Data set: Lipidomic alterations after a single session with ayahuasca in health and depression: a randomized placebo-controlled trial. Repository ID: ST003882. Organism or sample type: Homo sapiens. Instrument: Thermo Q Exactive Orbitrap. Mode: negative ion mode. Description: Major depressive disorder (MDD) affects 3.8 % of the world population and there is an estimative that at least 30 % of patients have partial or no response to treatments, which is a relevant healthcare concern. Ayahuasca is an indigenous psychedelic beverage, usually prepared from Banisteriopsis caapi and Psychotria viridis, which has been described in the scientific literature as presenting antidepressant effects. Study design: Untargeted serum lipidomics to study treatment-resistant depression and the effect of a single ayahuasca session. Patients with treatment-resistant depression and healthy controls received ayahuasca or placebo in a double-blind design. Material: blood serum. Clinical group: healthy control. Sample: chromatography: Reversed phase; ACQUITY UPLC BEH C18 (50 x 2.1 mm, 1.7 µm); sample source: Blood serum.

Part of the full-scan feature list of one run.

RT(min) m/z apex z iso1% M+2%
10.42 371.1709 1.8e5 - - -
10.43 550.8401 3.9e5 - - -
10.43 314.9158 3.6e5 - - -
10.43 294.8885 3.2e5 - - -
10.43 357.1920 2.7e5 - - -
10.43 602.3101 2.2e5 - - -
10.43 328.8847 1.6e5 - - -
10.45 819.3131 3.4e5 - - -
10.45 216.9178 2.9e5 - - -
10.45 632.8430 2.8e5 - - -
10.45 254.9067 2.6e5 - - -
10.45 661.6140 2.5e5 - - -
10.45 401.2183 2.4e5 - - -
10.45 140.9726 2.3e5 - - -
10.45 490.2504 2.3e5 - - -
10.45 360.0169 2.3e5 - - -
10.45 255.9607 2.2e5 - - -
10.45 382.9156 2.2e5 - - -
10.46 603.2516 4.4e5 - - -
10.46 418.9676 3.7e5 - - -
10.46 334.9930 3.5e5 - - -
10.46 592.9214 3.1e5 - - -
10.46 769.3165 3.0e5 - - -
10.46 113.0609 2.6e5 - - -
10.46 362.9820 2.5e5 - - -
10.46 719.6554 2.4e5 - - -
10.46 644.3570 2.3e5 - - -
10.46 572.8234 2.2e5 - - -
10.47 359.1714 2.8e5 - - -
10.47 483.0017 2.8e5 - - -
10.47 304.9644 2.6e5 - - -
10.47 300.9124 2.6e5 - - -
10.47 401.9996 2.4e5 - - -
10.47 469.0293 2.3e5 - - -
10.48 765.3410 4.3e5 - - -
10.48 445.2577 3.8e5 - - -
10.48 766.3431 3.5e5 - - -
10.48 243.1238 3.4e5 - - -
10.48 312.8991 3.1e5 - - -
10.48 407.2829 2.9e5 - - -
10.48 269.0132 2.6e5 - - -
10.48 216.9890 2.3e5 - - -
10.48 465.4311 2.1e5 - - -
10.48 183.1028 1.8e5 - - -
10.49 255.9490 4.0e5 - - -
10.49 408.8702 3.8e5 - - -
10.49 750.3045 3.8e5 - - -
10.49 156.9441 3.6e5 - - -
10.49 684.5978 3.3e5 - - -
10.50 663.6298 3.6e5 - - -
10.50 336.9522 3.6e5 - - -
10.50 284.0305 3.2e5 - - -
10.50 557.3014 3.2e5 - - -
10.50 396.8766 2.7e5 - - -
10.50 334.9386 2.5e5 - - -
10.50 619.3504 2.3e5 - - -
10.50 537.0169 2.2e5 - - -
10.50 317.1970 1.9e5 - - -
10.50 712.3057 1.9e5 - - -
10.50 603.3245 1.8e5 - - -
10.52 196.9943 3.9e5 - - -
10.52 562.2885 3.5e5 - - -
10.52 762.5995 3.0e5 - - -
10.52 490.8194 2.8e5 - - -
10.52 711.3432 2.8e5 - - -
10.52 378.9852 2.5e5 - - -
10.52 598.9385 2.3e5 - - -
10.52 124.8481 1.9e5 - - -
10.53 733.5663 4.1e5 - - -
10.53 496.8907 3.9e5 - - -
10.53 216.0044 3.3e5 - - -
10.53 209.0044 3.0e5 - - -
10.53 217.1082 2.9e5 - - -
10.53 415.2340 2.8e5 - - -
10.53 228.2050 2.2e5 - - -
10.54 412.9505 3.9e5 - - -
10.54 315.9276 3.8e5 - - -
10.54 256.9461 3.6e5 - - -
10.54 316.9244 3.1e5 - - -
10.54 621.2079 3.0e5 - - -
10.54 397.9310 2.4e5 - - -
10.54 807.3340 2.3e5 - - -
10.55 516.9355 4.4e5 - - -
10.55 311.9019 4.3e5 - - -
10.55 751.3065 3.8e5 - - -
10.55 661.5262 3.3e5 - - -
10.55 621.4739 3.0e5 - - -
10.55 537.4018 2.4e5 - - -
10.55 413.2212 2.4e5 - - -
10.55 459.2603 1.9e5 - - -
10.55 201.0770 1.9e5 - - -
10.56 480.3255 4.1e5 - - -
10.56 597.2177 3.0e5 - - -
10.56 547.2612 2.7e5 - - -
10.56 507.4785 2.6e5 - - -
10.57 551.3631 4.5e5 - - -
10.57 302.9992 4.1e5 - - -
10.57 203.9908 3.3e5 - - -
10.57 276.9590 3.2e5 - - -
10.57 442.9800 3.0e5 - - -
10.57 487.2899 2.8e5 - - -
10.57 435.8611 2.8e5 - - -
10.57 820.5983 2.5e5 - - -
10.57 512.8558 2.4e5 - - -
10.57 727.2828 2.3e5 - - -
10.59 674.3496 4.5e5 1 65 -
10.59 494.8993 4.0e5 - - -
10.59 372.8864 3.4e5 - - -
10.59 300.0813 3.2e5 - - -
10.59 418.9548 2.6e5 - - -
10.59 495.3367 1.9e5 - - -
10.60 630.3421 3.8e5 - - -
10.60 375.1662 2.4e5 - - -
10.60 269.0132 2.1e5 - - -
10.60 229.1079 1.8e5 - - -
10.61 375.8945 3.6e5 - - -
10.61 643.5553 3.6e5 - - -
10.61 707.6562 3.2e5 - - -
10.61 350.8502 3.0e5 - - -
10.61 183.0330 2.5e5 - - -
10.62 428.9154 4.2e5 - - -
10.62 670.5746 3.8e5 - - -
10.62 545.4575 3.2e5 - - -
10.62 338.9137 2.7e5 - - -
10.62 301.1660 2.5e5 - - -
10.62 217.0883 2.4e5 - - -
10.63 572.8767 3.6e5 - - -
10.63 447.3336 3.4e5 - - -
10.63 686.5692 3.1e5 - - -
10.63 314.9807 3.1e5 - - -
10.63 492.9624 2.9e5 - - -
10.63 675.5203 2.8e5 - - -
10.63 330.9474 2.8e5 - - -
10.63 141.0616 2.6e5 - - -
10.63 437.2764 2.5e5 - - -
10.63 500.9165 2.3e5 - - -
10.65 581.4346 4.1e5 - - -
10.65 276.9432 3.9e5 - - -
10.65 621.0023 2.9e5 - - -
10.65 259.1553 2.8e5 - - -
10.65 713.3015 2.7e5 - - -
10.66 264.1608 2.6e5 - - -
10.67 405.2677 2.2e5 - - -
10.68 900.5952 4.4e5 - - -
10.68 531.2843 4.1e5 - - -
10.68 769.3670 3.2e5 - - -
10.68 396.8765 3.0e5 - - -
10.68 140.9724 2.5e5 - - -
10.68 358.9622 2.4e5 - - -
10.68 762.5087 2.2e5 - - -
10.68 703.6607 2.1e5 - - -
10.68 376.8915 2.0e5 - - -
10.69 448.9969 4.3e5 - - -
10.69 459.3275 3.2e5 - - -
10.69 608.4541 2.8e5 - - -
10.69 216.9889 2.5e5 - - -
10.69 301.0778 2.1e5 - - -
10.71 141.0113 4.2e5 - - -
10.71 121.9441 4.1e5 - - -
10.71 549.5254 3.7e5 - - -
10.71 711.3043 3.6e5 - - -
10.71 440.9495 2.8e5 - - -
10.71 297.2800 2.4e5 - - -
10.72 478.9340 4.4e5 - - -
10.72 464.0159 2.8e5 - - -
10.72 252.9788 2.7e5 - - -
10.72 343.1760 1.9e5 - - -
10.72 224.9929 1.9e5 - - -
10.73 150.0018 2.4e5 - - -
10.73 347.1713 2.0e5 - - -
10.74 510.9184 4.3e5 - - -
10.74 651.5203 3.4e5 - - -
10.74 187.0976 2.9e5 - - -
10.74 449.0981 2.6e5 - - -
10.74 759.3488 2.4e5 - - -
10.74 135.0452 2.3e5 - - -
10.75 705.6769 3.8e5 - - -
10.75 567.3785 3.6e5 - - -
10.75 403.1972 3.0e5 - - -
10.75 275.0263 2.9e5 - - -
10.75 151.0400 2.6e5 - - -
10.75 389.2183 2.5e5 - - -
10.75 290.8836 2.5e5 - - -
10.75 563.2752 2.5e5 - - -
10.75 239.1287 2.3e5 - - -
10.75 285.2711 2.2e5 - - -
10.75 597.2177 2.1e5 - - -
10.75 478.9857 2.1e5 - - -
10.75 469.3111 1.7e5 - - -
10.75 845.3089 1.7e5 - - -
10.77 287.0448 2.6e5 - - -
10.77 576.9026 2.1e5 - - -
10.78 469.0295 3.0e5 - - -
10.78 500.9164 2.9e5 - - -
10.78 484.3131 2.8e5 - - -
10.78 217.0876 2.4e5 - - -
10.78 156.9985 2.3e5 - - -
10.79 749.7033 3.1e5 - - -
10.79 224.0234 2.9e5 - - -
10.79 487.2907 2.7e5 - - -
10.79 301.0780 2.5e5 - - -
10.79 820.5980 2.3e5 - - -
10.79 621.2082 2.3e5 - - -
10.79 456.9345 1.9e5 - - -
10.81 416.9759 3.3e5 - - -
10.83 300.0809 3.4e5 - - -
10.83 738.5086 3.1e5 - - -
10.83 202.9970 2.8e5 - - -
10.83 407.2824 2.6e5 - - -
10.83 268.9016 2.2e5 - - -
10.83 141.0243 2.1e5 - - -
10.84 141.0121 3.0e5 - - -
10.85 661.5262 2.4e5 - - -
10.86 216.9184 2.5e5 - - -
10.86 475.2551 2.4e5 - - -
10.86 626.5471 2.4e5 - - -
10.86 198.9755 1.8e5 - - -
10.87 653.5362 4.2e5 - - -
10.87 494.5026 3.6e5 - - -
10.87 605.4629 3.4e5 - - -
10.87 216.0045 2.9e5 - - -
10.87 745.7090 2.9e5 - - -
10.87 371.2078 2.4e5 - - -
10.87 561.3273 2.3e5 - - -
10.87 871.6914 2.1e5 - - -
10.87 241.1809 2.1e5 - - -
10.87 345.2286 2.0e5 - - -
10.87 315.1814 1.8e5 - - -
10.88 297.0082 3.4e5 - - -
10.88 183.0331 3.1e5 - - -
10.88 492.9627 2.7e5 - - -
10.88 549.3648 2.7e5 - - -
10.88 172.1424 2.1e5 - - -
10.88 676.2931 1.6e5 - - -
10.90 287.1140 2.3e5 - - -
10.91 574.9656 4.4e5 - - -
10.91 217.0881 2.4e5 - - -
10.92 356.9751 4.0e5 - - -
10.92 747.7232 3.3e5 - - -
10.92 211.1341 2.8e5 - - -
10.92 328.8848 2.6e5 - - -
10.92 275.0265 2.5e5 - - -
10.92 312.9729 1.8e5 - - -
10.93 252.9788 2.8e5 - - -
10.93 585.3318 2.3e5 - - -
10.93 361.2235 2.2e5 - - -
10.93 791.7498 2.1e5 - - -
10.93 760.4048 2.0e5 - - -
10.93 199.0529 2.0e5 - - -
10.94 748.7263 2.6e5 - - -
10.94 429.2497 2.2e5 - - -
10.96 459.2605 2.5e5 - - -
10.96 255.1238 2.4e5 - - -
10.96 328.9592 2.2e5 - - -
10.96 419.2289 2.1e5 - - -
10.96 206.9945 2.1e5 - - -
10.97 225.1135 3.0e5 - - -
10.97 204.0001 2.3e5 - - -
10.97 338.2399 2.1e5 - - -
10.97 309.1734 2.1e5 - - -
10.98 303.1816 2.3e5 - - -
10.99 437.4368 4.0e5 - - -
10.99 759.4036 3.6e5 - - -
10.99 325.2385 3.1e5 - - -
10.99 257.0520 2.6e5 - - -
10.99 216.9890 2.4e5 - - -
10.99 424.4248 2.4e5 - - -
10.99 365.1378 1.8e5 - - -
10.99 216.0046 1.8e5 - - -
11.00 627.5601 3.8e5 - - -
11.00 680.6207 2.7e5 - - -
11.00 416.9417 2.5e5 - - -
11.02 925.8107 3.2e5 - - -
11.02 497.1678 2.6e5 - - -
11.02 345.2287 2.2e5 - - -
11.03 323.2209 2.5e5 - - -
11.03 473.2783 2.3e5 - - -
11.03 287.0445 2.3e5 - - -
11.03 199.1342 2.2e5 - - -
11.04 789.7704 3.5e5 1 56 -
11.04 403.2339 2.8e5 - - -
11.04 275.1503 2.8e5 - - -
11.04 129.0194 1.8e5 - - -
11.05 135.0452 2.0e5 - - -
11.05 209.0672 1.8e5 - - -
11.06 1005.5543 2.8e5 - - -
11.06 429.2131 2.4e5 - - -
11.06 519.1493 1.9e5 - - -
11.07 536.5498 4.3e5 - - -
11.07 306.0268 3.5e5 - - -
11.07 853.5355 2.4e5 - - -
11.07 299.1864 2.3e5 - - -
11.07 317.0187 2.0e5 - - -
11.09 365.0319 3.4e5 - - -
11.09 478.9346 3.1e5 - - -
11.09 387.1666 2.0e5 - - -
11.10 889.5131 3.1e5 - - -
11.10 615.2694 2.2e5 - - -
11.11 280.9790 2.7e5 - - -
11.11 919.5681 2.6e5 - - -
11.11 503.2865 2.6e5 - - -
11.11 198.9756 2.4e5 - - -
11.11 341.2700 2.3e5 - - -
11.11 287.1503 2.1e5 - - -
11.11 453.3954 2.1e5 - - -
11.11 837.5596 2.1e5 - - -
11.11 261.1346 1.9e5 - - -
11.12 224.0234 2.7e5 - - -
11.12 708.6523 2.5e5 - - -
11.12 879.5298 2.2e5 - - -
11.12 112.0768 1.7e5 - - -
11.12 377.9670 1.7e5 - - -
11.14 469.0295 4.0e5 - - -
11.15 1004.5550 3.7e5 - - -
11.15 350.9479 3.4e5 - - -
11.15 184.0978 2.0e5 - - -
11.16 213.1135 2.0e5 - - -
11.17 183.0330 3.3e5 - - -
11.17 877.5309 3.0e5 - - -
11.17 603.2520 2.9e5 - - -
11.17 487.2552 2.6e5 - - -
11.17 173.1184 2.4e5 - - -
11.18 963.5522 3.6e5 - - -
11.18 621.0014 3.0e5 - - -
11.18 951.5639 2.9e5 - - -
11.18 876.5728 2.9e5 - - -
11.18 399.2390 2.3e5 - - -
11.18 270.2522 2.2e5 - - -
11.18 206.9945 2.1e5 - - -
11.18 491.2495 1.8e5 - - -
11.20 881.6220 3.8e5 - - -
11.20 319.1764 2.8e5 - - -
11.20 1063.5729 2.6e5 - - -
11.20 385.1877 2.5e5 - - -
11.20 702.5969 2.4e5 - - -
11.20 977.9218 2.4e5 - - -
11.20 227.0926 2.2e5 - - -
11.20 391.1974 2.1e5 - - -
11.20 255.1240 2.0e5 - - -
11.20 585.3313 1.8e5 - - -
11.21 926.5795 3.7e5 - - -
11.21 1007.5842 3.7e5 - - -
11.21 1006.5835 3.7e5 - - -
11.21 937.5956 3.6e5 - - -
11.21 141.0233 3.5e5 - - -
11.21 875.5717 3.2e5 - - -
11.21 802.8104 2.6e5 - - -
11.21 276.9430 2.4e5 - - -
11.21 102.8509 2.2e5 - - -
11.22 859.5670 4.5e5 - - -
11.22 962.5546 3.6e5 - - -
11.22 473.2794 2.9e5 - - -
11.22 287.0448 2.4e5 - - -
11.22 341.2333 2.2e5 - - -
11.22 854.5398 1.9e5 - - -
11.23 561.3271 2.3e5 - - -
11.24 782.5918 3.1e5 - - -
11.24 898.6125 2.6e5 - - -
11.24 989.5737 2.6e5 - - -
11.24 173.9575 1.9e5 - - -
11.25 801.8075 4.5e5 - - -
11.25 980.6050 3.8e5 - - -
11.25 882.6244 3.2e5 - - -
11.25 1111.5691 2.9e5 1 108 -
11.25 150.0018 2.1e5 - - -
11.27 871.5917 3.8e5 1 68 96
11.27 213.0153 2.8e5 - - -
11.27 1075.5922 2.7e5 1 105 98
11.27 199.0529 2.3e5 - - -
11.27 869.6088 2.1e5 - - -
11.27 494.3418 2.0e5 - - -
11.27 619.2995 1.9e5 - - -
11.27 311.2228 1.6e5 - - -
11.28 238.9897 2.3e5 - - -
11.28 899.6161 2.3e5 - - -
11.29 747.5824 4.0e5 - - -
11.29 327.1907 3.1e5 - - -
11.29 859.6178 2.9e5 - - -
11.29 394.9769 2.9e5 - - -
11.29 835.6160 2.0e5 - - -
11.29 433.2446 2.0e5 - - -
11.29 409.3324 1.9e5 - - -
11.29 447.2715 1.9e5 - - -
11.29 144.1111 1.8e5 - - -
11.30 1113.5673 3.8e5 - - -
11.30 756.5685 3.6e5 - - -
11.30 479.4836 3.4e5 - - -
11.30 800.5563 2.9e5 - - -
11.30 425.3277 2.0e5 - - -
11.31 574.9656 2.7e5 - - -
11.31 476.9830 2.5e5 - - -
11.31 448.9968 2.0e5 - - -
11.31 325.1680 1.5e5 - - -
11.33 807.6219 3.1e5 - - -
11.33 319.1399 2.4e5 - - -
11.33 187.0099 2.1e5 - - -
11.34 775.6868 4.2e5 - - -
11.34 850.6329 3.3e5 - - -
11.34 643.5547 3.2e5 - - -
11.34 377.9670 2.3e5 - - -
